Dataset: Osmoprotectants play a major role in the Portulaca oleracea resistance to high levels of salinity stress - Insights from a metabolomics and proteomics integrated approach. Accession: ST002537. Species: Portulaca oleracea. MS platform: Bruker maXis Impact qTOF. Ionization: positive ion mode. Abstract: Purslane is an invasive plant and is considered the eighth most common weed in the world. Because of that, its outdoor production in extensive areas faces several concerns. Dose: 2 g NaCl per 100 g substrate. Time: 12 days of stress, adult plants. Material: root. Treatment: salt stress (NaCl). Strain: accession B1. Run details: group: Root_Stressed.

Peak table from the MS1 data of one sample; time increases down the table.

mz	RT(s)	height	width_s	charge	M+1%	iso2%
398.3	5	1.7e3	2	-	-	-
678.5	5	1.6e3	2	-	-	-
782.6	5	1.6e3	2	-	-	-
828.6	5	1.6e3	2	-	-	-
870.7	5	1.5e3	2	-	-	-
352.2	5	1.5e3	3	-	-	-
340.3	5	1.4e3	4	-	-	-
1004.8	5	1.4e3	2	-	-	-
466.6	5	1.4e3	2	-	-	-
397.3	5	1.3e3	5	-	-	-
512.4	5	1.3e3	3	-	-	-
425.4	5	1.3e3	3	-	-	-
518.4	5	1.2e3	2	-	-	-
328.2	5	1.1e3	8	-	-	-
630.4	5	1.0e3	2	-	-	-
584.6	5	1.0e3	2	-	-	-
806.6	5	9.0e2	2	-	-	-
467.5	5	8.7e2	3	-	-	-
722.5	5	8.2e2	6	-	-	-
352.9	6	2.5e3	2	-	-	-
339.3	6	2.3e3	2	-	-	-
340.4	6	2.0e3	2	-	-	-
407.4	6	1.6e3	4	-	-	-
385.3	6	1.5e3	2	-	-	-
345.3	6	1.5e3	3	-	-	-
380.4	6	1.5e3	2	-	-	-
536.6	6	1.4e3	2	-	-	-
412.4	6	1.4e3	3	-	-	-
526.4	6	1.1e3	7	-	-	-
556.4	6	1.1e3	3	-	-	-
352.3	6	1.1e3	2	-	-	-
850.7	6	8.7e2	2	-	-	-
718.8	6	2.2e3	3	-	-	-
990.8	6	2.1e3	2	-	-	-
1329.9	6	1.9e3	2	-	-	-
375.0	6	1.7e3	2	-	-	-
1002.8	6	1.6e3	2	-	-	-
302.2	6	1.4e3	2	-	-	-
344.3	6	1.4e3	2	-	-	-
760.8	6	1.4e3	2	-	-	-
896.7	6	1.2e3	4	-	-	-
955.9	6	1.2e3	3	-	-	-
625.7	6	8.7e2	4	-	-	-
407.4	7	2.5e3	2	-	-	-
1196.8	7	2.1e3	4	-	-	-
399.4	7	2.1e3	3	-	-	-
415.4	7	2.0e3	2	-	-	-
383.3	7	1.5e3	2	-	-	-
1267.0	7	1.4e3	3	-	-	-
367.3	7	1.4e3	3	-	-	-
935.6	7	1.1e3	3	-	-	-
802.6	7	9.5e2	4	-	-	-
748.0	7	9.1e2	3	-	-	-
311.3	7	1.7e3	2	-	-	-
829.0	7	1.2e3	2	-	-	-
560.9	8	1.5e3	2	-	-	-
922.4	8	1.5e3	2	-	-	-
362.9	9	1.8e3	2	-	-	-
362.9	11	1.4e3	2	-	-	-
311.0	11	1.3e3	8	-	-	-
372.9	11	9.6e2	4	-	-	-
430.9	11	8.0e2	7	-	-	-
378.9	12	9.3e2	6	-	-	-
720.2	12	8.3e2	2	-	-	-
293.3	13	1.3e3	2	-	-	-
495.8	14	9.9e2	11	-	-	-
327.0	14	8.6e2	3	-	-	-
323.3	14	8.4e2	3	-	-	-
339.3	14	9.0e2	10	-	-	-
371.3	15	2.3e3	6	-	-	-
362.9	15	1.3e3	4	-	-	-
327.2	16	1.7e3	6	-	-	-
471.8	16	8.0e2	7	-	-	-
294.2	17	8.6e2	2	-	-	-
362.9	18	1.6e3	4	-	-	-
378.9	18	1.2e3	5	-	-	-
299.9	18	9.2e2	2	-	-	-
489.8	18	9.0e2	4	-	-	-
430.9	18	8.8e2	5	-	-	-
352.9	18	8.6e2	14	-	-	-
356.9	19	1.7e3	18	-	-	-
486.3	19	9.9e2	37	-	-	-
868.1	19	9.6e2	7	-	-	-
317.2	19	8.4e2	8	-	-	-
440.9	20	8.5e2	25	-	-	-
287.2	20	9.8e2	2	-	-	-
623.0	21	1.8e3	4	-	-	-
570.4	21	9.4e2	13	-	-	-
430.2	22	1.9e3	45	1	44	-
362.9	23	2.0e3	16	-	-	-
305.3	23	1.1e3	10	-	-	-
526.4	23	1.0e3	6	-	-	-
359.3	23	8.2e2	5	-	-	-
430.9	23	9.5e2	5	-	-	-
378.9	23	8.5e2	11	-	-	-
810.1	23	8.5e2	8	-	-	-
660.0	23	8.2e2	4	-	-	-
322.0	24	8.6e2	9	-	-	-
327.2	24	1.7e3	4	-	-	-
289.2	25	2.0e3	10	-	-	-
